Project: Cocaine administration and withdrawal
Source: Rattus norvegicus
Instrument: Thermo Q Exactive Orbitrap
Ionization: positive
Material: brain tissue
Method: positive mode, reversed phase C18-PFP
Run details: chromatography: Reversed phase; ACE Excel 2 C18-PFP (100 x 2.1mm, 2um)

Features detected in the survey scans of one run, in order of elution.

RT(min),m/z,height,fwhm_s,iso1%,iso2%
1.09,324.1,5.3e4,2,24,13
1.09,167.1,5.1e4,7,-,-
1.09,192.2,3.8e4,2,-,-
1.09,333.9,2.7e4,2,24,-
1.10,261.9,5.4e4,3,-,-
1.10,332.0,3.2e4,3,-,-
1.10,913.4,2.9e4,2,-,-
1.11,927.8,3.9e4,2,57,-
1.11,371.1,3.7e4,2,37,-
1.11,919.2,2.7e4,3,-,-
1.11,843.8,2.7e4,3,-,-
1.12,353.0,1.0e5,1,14,5
1.12,838.0,3.5e4,2,-,-
1.12,521.3,3.4e4,3,-,-
1.12,918.6,2.9e4,2,-,-
1.12,503.7,1.0e5,2,-,-
1.12,840.3,8.3e4,3,-,-
1.12,839.8,6.0e4,2,-,-
1.12,839.2,5.1e4,2,-,-
1.13,655.7,7.9e4,1,-,-
1.13,327.9,7.0e4,1,15,-
1.13,924.4,4.6e4,2,76,-
1.13,320.9,4.4e4,2,-,-
1.13,824.2,4.2e4,2,-,-
1.13,908.6,3.1e4,2,-,-
1.13,823.2,3.0e4,1,-,-
1.13,999.8,2.9e4,4,-,-
1.13,656.4,1.2e5,2,19,-
1.13,487.7,7.1e4,1,-,-
1.13,136.2,6.7e4,2,-,-
1.13,107.2,6.2e4,2,-,-
1.13,503.2,4.6e4,2,-,-
1.13,832.5,4.4e4,2,-,-
1.13,917.1,4.1e4,2,-,-
1.13,304.0,4.1e4,3,-,-
1.13,909.0,3.5e4,3,34,-
1.14,900.1,6.4e4,2,26,-
1.14,301.7,5.3e4,2,-,-
1.14,327.2,2.8e4,4,-,-
1.15,982.2,3.4e4,3,-,-
1.15,261.2,7.4e4,2,-,-
1.15,316.9,5.7e4,2,22,24
1.15,215.2,4.7e4,2,-,-
1.15,286.0,3.6e4,3,-,-
1.15,333.1,3.0e4,2,33,-
1.16,250.1,1.2e5,2,17,-
1.16,258.2,6.0e4,3,-,-
1.16,415.7,4.1e4,1,18,-
1.16,262.2,3.7e4,2,28,21
1.16,228.2,3.4e4,2,-,-
1.17,113.3,6.7e4,2,-,-
1.18,84.2,3.0e4,4,-,-
1.18,182.0,4.5e4,5,-,-
1.18,88.2,3.5e4,5,-,-
1.19,164.1,4.7e4,5,-,-
1.19,105.2,3.7e4,18,-,-
1.20,80.3,9.2e4,5,-,-
1.21,576.9,3.4e4,4,52,-
1.21,594.2,3.2e4,3,24,-
1.22,227.8,3.1e4,3,-,-
1.22,667.4,8.5e4,4,-,-
1.23,649.0,1.1e5,2,24,-
1.23,666.4,1.1e5,4,-,-
1.23,675.2,9.4e4,2,39,26
1.23,657.3,5.8e4,2,-,-
1.23,756.9,5.2e4,4,-,-
1.23,238.1,5.0e4,3,-,-
1.23,684.6,2.9e4,3,-,-
1.24,258.1,6.4e4,2,-,-
1.24,144.2,4.0e4,7,-,-
1.24,247.2,3.4e4,4,-,-
1.25,756.2,1.1e5,2,-,-
1.25,346.2,9.1e4,2,19,11
1.25,729.9,8.0e4,2,27,11
1.25,730.6,6.0e4,3,15,-
1.25,765.8,4.2e4,3,-,-
1.25,896.8,3.9e4,3,23,-
1.25,891.7,2.9e4,4,-,-
1.25,406.1,2.9e4,2,-,-
1.26,738.4,1.2e5,2,-,-
1.26,837.0,8.7e4,3,-,-
1.26,811.0,7.5e4,4,55,21
1.26,972.9,6.3e4,3,49,19
1.26,892.5,5.3e4,3,28,20
1.26,324.1,5.0e4,3,-,-
1.26,338.8,3.8e4,3,-,-
1.26,838.3,3.7e4,3,-,-
1.26,847.2,3.6e4,3,40,21
1.27,837.7,6.4e4,4,-,-
1.27,900.4,6.2e4,3,-,-
1.27,822.0,4.3e4,3,-,-
1.27,839.6,3.6e4,3,31,24
1.27,927.6,2.7e4,2,34,-
1.27,986.0,5.9e4,2,-,-
1.27,981.4,5.7e4,3,-,-
1.27,317.4,5.6e4,4,-,-
1.27,999.2,5.4e4,3,-,-
1.27,360.2,4.4e4,2,28,-
1.27,972.4,3.9e4,3,-,-
1.27,999.8,3.9e4,2,-,-
1.27,976.7,3.0e4,4,-,-
1.28,478.2,9.4e4,2,21,-
1.28,977.2,7.0e4,2,-,-
1.28,126.1,3.0e4,28,-,-
1.28,279.0,2.7e4,8,-,-
1.28,291.1,2.7e4,3,-,-
1.29,138.4,1.1e5,5,-,-
1.29,177.2,5.4e4,2,-,-
1.29,129.2,4.2e4,12,-,-
1.30,442.2,7.3e4,3,26,-
1.30,224.2,6.6e4,11,-,-
1.30,376.2,4.9e4,2,-,-
1.30,330.7,4.8e4,3,-,-
1.30,172.1,2.9e4,12,-,-
1.30,387.1,9.8e4,2,18,-
1.30,89.3,2.7e4,19,-,-
1.31,288.8,1.0e5,2,-,-
1.31,223.1,7.2e4,3,-,-
1.31,353.7,6.8e4,2,20,6
1.31,123.2,4.0e4,10,-,-
1.31,352.7,2.8e4,2,-,-
1.31,298.1,2.8e4,2,-,-
1.31,148.1,8.9e4,2,-,-
1.31,146.2,4.0e4,18,-,-
1.31,161.3,3.7e4,4,-,-
1.31,290.1,3.2e4,2,-,-
1.31,271.9,3.1e4,2,-,-
1.32,189.2,3.6e4,4,-,-
1.32,325.1,2.7e4,3,-,-
1.33,198.1,8.3e4,2,-,-
1.33,157.2,6.0e4,3,-,-
1.33,193.2,5.8e4,3,-,-
1.33,213.1,4.1e4,5,-,-
1.33,373.5,3.7e4,3,-,-
1.33,672.3,8.9e4,3,-,-
1.33,366.0,3.9e4,2,-,-
1.33,83.0,2.8e4,6,-,-
1.34,371.0,9.8e4,2,25,-
1.34,916.7,8.8e4,2,-,-
1.34,487.9,8.7e4,2,-,-
1.34,428.3,4.6e4,3,-,-
1.34,240.2,4.4e4,2,-,-
1.34,749.4,4.1e4,2,28,-
1.34,260.3,3.9e4,2,-,-
1.34,269.2,3.7e4,2,-,-
1.34,671.5,3.6e4,2,-,-
1.34,432.9,2.9e4,2,-,-
1.34,433.7,2.7e4,2,-,-
1.35,182.2,8.0e4,2,-,-
1.35,330.0,3.7e4,3,-,-
1.35,421.1,2.7e4,2,-,-
1.36,206.2,6.3e4,2,-,-
1.36,278.1,8.4e4,2,-,-
1.36,400.0,8.1e4,2,23,17
1.36,203.1,3.2e4,3,-,-
1.36,279.2,3.1e4,8,-,-
1.37,361.2,1.1e5,3,25,-
1.37,220.9,7.2e4,2,-,-
1.37,255.5,5.7e4,2,-,-
1.37,364.0,4.7e4,3,-,-
1.38,309.1,3.3e4,2,-,-
1.38,530.2,2.9e4,2,41,-
1.38,510.1,2.7e4,2,48,-
1.38,383.0,1.1e5,2,29,18
1.38,439.8,3.7e4,2,-,-
1.38,381.9,3.1e4,3,-,-
1.38,253.1,3.1e4,3,-,-
1.38,325.0,3.0e4,3,-,-
1.38,322.8,2.9e4,2,-,-
1.39,180.1,9.9e4,7,-,-
1.39,258.0,7.7e4,2,-,-
1.39,353.7,7.7e4,4,-,-
1.39,101.2,5.5e4,4,-,-
1.39,141.2,4.5e4,3,-,-
1.39,236.1,4.3e4,2,-,-
1.39,382.1,3.8e4,4,-,-
1.39,311.0,3.7e4,3,-,-
1.39,159.1,2.9e4,6,-,-
1.40,198.1,7.6e4,3,-,-
1.40,135.2,5.8e4,4,-,-
1.40,226.2,5.4e4,2,-,-
1.40,408.0,4.4e4,3,40,-
1.40,218.1,4.2e4,5,-,-
1.40,150.2,5.6e4,4,-,-
1.40,364.9,5.3e4,2,15,-
1.40,287.2,2.8e4,2,-,-
1.41,260.2,1.3e5,2,-,-
1.41,95.7,1.1e5,12,-,-
1.42,397.0,4.4e4,2,32,-
1.42,430.1,4.3e4,3,-,-
1.42,199.1,3.4e4,20,-,-
1.42,100.2,3.0e4,7,-,-
1.43,259.1,7.4e4,2,-,-
1.43,208.1,6.3e4,2,-,-
1.43,162.0,6.0e4,6,-,-
1.43,200.1,3.7e4,7,-,-
1.43,201.1,3.2e4,24,-,-
1.43,175.2,8.0e4,2,-,-
1.43,211.1,3.3e4,4,-,-
1.43,219.2,2.9e4,6,-,-
1.44,360.0,5.0e4,2,-,-
1.44,209.9,4.6e4,4,-,-
1.44,357.0,3.2e4,4,-,-
1.45,343.1,5.6e4,3,-,-
1.45,176.2,4.5e4,3,-,-
1.45,346.1,3.6e4,3,-,-
1.45,671.2,3.4e4,1,-,-
1.45,341.7,9.2e4,1,-,-
1.45,446.1,6.2e4,2,31,-
1.45,448.3,4.0e4,3,27,-
1.45,501.0,3.8e4,2,13,-
1.46,406.9,1.0e5,3,-,-
1.46,224.0,6.7e4,6,-,-
1.46,944.0,5.7e4,2,-,-
1.46,293.7,4.7e4,3,-,-
1.46,83.0,3.1e4,4,-,-
1.46,359.2,2.9e4,3,-,-
1.46,251.3,2.7e4,3,-,-
1.47,192.0,6.2e4,2,-,-
1.47,700.0,5.5e4,2,50,-
1.47,205.0,4.9e4,3,-,-
1.47,334.0,4.3e4,2,-,-
1.47,261.2,4.1e4,2,-,-
1.47,237.1,3.6e4,2,-,-
1.47,288.2,3.0e4,7,-,-
1.48,299.9,9.6e4,2,15,-
1.48,245.2,4.0e4,3,-,-
1.48,391.1,3.0e4,2,-,-
1.49,593.1,5.4e4,1,24,-
1.49,191.2,4.4e4,2,-,-
1.49,152.2,4.4e4,2,-,-
1.49,98.0,3.1e4,16,-,-
1.49,397.1,3.0e4,2,-,-
1.49,215.2,2.7e4,2,-,-
1.50,566.9,5.4e4,2,30,-
1.50,818.9,5.0e4,2,-,-
1.50,431.1,1.1e5,2,20,-
1.50,819.5,9.2e4,2,49,-
1.50,803.9,5.6e4,2,-,-
1.50,176.2,5.2e4,2,-,-
1.50,279.1,3.3e4,2,-,-
1.51,138.2,8.9e4,2,-,-
1.51,669.8,3.8e4,3,-,-
1.51,417.8,3.6e4,1,-,-
1.51,89.3,1.1e5,2,-,-
1.51,564.7,8.1e4,2,12,-
1.51,226.9,7.8e4,2,-,-
1.51,302.9,7.0e4,2,-,-
1.51,302.3,3.0e4,4,-,-
1.52,297.0,5.1e4,2,-,-
1.53,375.1,1.2e5,2,9,-
1.53,86.3,8.3e4,3,-,-
1.53,191.9,6.8e4,3,-,-
1.53,438.1,3.6e4,3,-,-
1.54,379.9,1.2e5,2,17,-
1.54,299.8,7.4e4,2,-,-
1.54,224.0,6.1e4,13,-,-
1.54,397.2,4.9e4,2,30,-
1.54,510.1,4.9e4,3,35,15
1.54,383.0,4.3e4,2,20,-
1.54,275.3,3.9e4,2,-,-
1.54,387.7,2.9e4,2,-,-
1.54,255.6,7.4e4,1,-,-
1.54,257.1,6.1e4,2,-,-
1.54,541.9,4.3e4,1,14,-
1.54,249.0,3.7e4,3,-,-
1.56,146.2,4.9e4,8,-,-
1.57,253.0,7.9e4,2,-,-
1.57,236.2,3.5e4,3,-,-
1.57,281.2,3.0e4,2,-,-
1.57,316.9,3.0e4,2,-,-
1.57,254.1,2.9e4,3,-,-
1.57,283.9,5.1e4,3,-,-
1.57,140.2,4.1e4,2,-,-
1.57,468.1,2.9e4,2,-,-
1.58,110.2,8.3e4,12,-,-
1.58,127.2,6.6e4,12,-,-
1.58,271.1,6.4e4,2,-,-
1.58,264.1,6.1e4,3,-,-
1.58,310.2,4.0e4,5,-,-
1.59,361.4,6.8e4,2,20,15
1.59,237.2,4.1e4,2,-,-
1.59,404.2,3.5e4,2,-,-
1.59,113.2,2.7e4,19,-,-
1.59,243.3,8.3e4,2,-,-
1.59,504.6,3.0e4,4,-,-
1.60,194.2,8.3e4,3,-,-
1.60,504.3,3.2e4,4,-,-
1.60,190.1,3.1e4,4,-,-
1.61,456.1,6.9e4,5,24,15
1.61,226.2,6.3e4,2,-,-
1.61,162.1,3.7e4,19,-,-
1.61,466.9,3.3e4,2,-,-
1.61,378.0,2.9e4,3,31,-
1.63,221.1,4.0e4,2,-,-
1.63,422.1,3.3e4,3,20,-
1.63,189.1,3.3e4,2,-,-
1.64,259.1,4.6e4,2,24,-
1.64,455.3,3.2e4,2,-,-
1.64,339.2,3.0e4,4,-,-
1.64,389.2,2.9e4,2,33,-
1.64,253.1,9.8e4,2,-,-
1.64,228.0,7.1e4,3,19,-
1.64,227.1,3.7e4,3,-,-
1.64,339.3,3.4e4,3,-,-
1.64,239.1,2.8e4,4,-,-
1.65,264.1,4.7e4,3,-,-
1.66,168.3,1.1e5,3,-,-
1.66,214.1,3.2e4,2,-,-
1.66,182.1,3.7e4,18,-,-
1.66,215.0,3.6e4,3,-,-
1.67,298.1,4.2e4,2,-,-
1.67,302.2,3.6e4,2,-,-
1.69,411.9,5.1e4,2,-,-
1.69,293.0,3.8e4,3,-,-
1.70,460.1,4.2e4,2,22,-
1.71,217.1,5.8e4,7,-,-
1.71,404.2,5.8e4,2,40,23
1.71,259.1,3.2e4,2,-,-
1.71,101.2,3.0e4,20,-,-
1.72,100.2,7.3e4,3,-,-
1.72,414.1,3.8e4,3,28,-
1.72,213.0,3.5e4,18,-,-
1.72,366.1,9.7e4,2,23,15
1.72,413.1,8.2e4,2,-,-
1.72,390.0,3.2e4,2,-,-
1.73,485.3,6.2e4,2,26,-
1.73,150.1,6.0e4,3,-,-
1.73,83.0,2.8e4,3,-,-
1.74,505.4,6.2e4,2,-,-
1.74,279.1,3.9e4,3,-,-
1.74,269.1,4.7e4,2,-,-
1.74,525.3,3.4e4,2,-,-
1.74,94.3,2.8e4,20,-,-
1.76,519.9,4.5e4,3,-,-
1.77,249.1,1.3e5,2,-,-
1.77,300.9,9.0e4,2,14,-
1.77,346.2,3.6e4,8,-,-
1.77,265.5,3.6e4,2,-,-
1.77,216.1,1.0e5,2,-,-
1.77,427.5,2.9e4,2,-,-
1.78,195.1,9.5e4,19,-,-
1.78,250.2,6.3e4,2,-,-
1.78,202.0,4.3e4,19,-,-
1.79,201.0,8.1e4,2,-,-
1.79,220.1,6.8e4,4,-,-
1.79,184.1,5.4e4,3,-,-
1.79,357.9,3.8e4,3,34,-
1.79,228.1,3.3e4,2,-,-
1.80,243.1,4.0e4,2,-,-
1.80,290.1,1.3e5,2,17,-
1.81,333.2,3.9e4,2,-,-
1.81,222.2,3.8e4,7,-,-
1.81,105.2,3.4e4,7,-,-
1.81,178.1,3.1e4,3,-,-
1.81,237.1,2.9e4,2,-,-
1.82,273.1,3.8e4,3,-,-
1.83,257.1,1.2e5,2,-,-
1.83,384.9,7.3e4,2,-,-
1.83,505.9,5.9e4,2,-,-
1.83,409.0,3.1e4,3,26,26
1.83,251.2,1.1e5,2,24,-
1.83,185.3,8.7e4,7,-,-
1.83,152.2,5.8e4,19,-,-
1.83,204.2,3.9e4,6,-,-
1.83,214.1,3.6e4,2,-,-
1.83,165.0,2.9e4,23,-,-
1.84,507.6,6.5e4,2,16,-
1.84,381.0,3.6e4,3,-,-
1.84,161.1,3.1e4,19,-,-
1.85,218.1,7.0e4,2,-,-
1.85,452.1,4.5e4,2,37,-
1.85,532.5,9.7e4,3,-,-
1.85,234.0,4.8e4,4,-,-
1.85,531.8,3.4e4,2,-,-
1.86,341.9,7.7e4,2,30,-
1.86,128.3,6.9e4,2,-,-
1.86,287.1,3.9e4,2,-,-
1.87,151.2,1.2e5,4,-,-
1.87,243.2,8.3e4,2,-,-
1.87,144.2,6.2e4,2,-,-
1.87,344.1,4.2e4,3,-,-
1.87,288.1,3.1e4,2,-,-
1.87,259.2,3.0e4,1,-,-
1.87,338.0,6.3e4,2,-,-
1.87,302.2,3.9e4,2,-,-
1.87,244.0,3.9e4,1,-,-
1.87,406.6,3.0e4,3,-,-
1.87,509.7,2.7e4,3,-,-
1.88,120.2,1.0e5,2,-,-
1.88,337.0,3.9e4,2,-,-
1.88,264.1,3.3e4,2,-,-
1.88,336.0,3.1e4,3,-,-
1.88,353.1,2.8e4,7,-,-
1.89,330.1,8.7e4,5,-,-
1.89,226.0,6.0e4,2,-,-
1.89,333.8,5.5e4,4,29,-
1.89,363.7,4.8e4,2,-,-
1.89,265.0,4.6e4,2,-,-
1.89,83.0,4.1e4,3,-,-
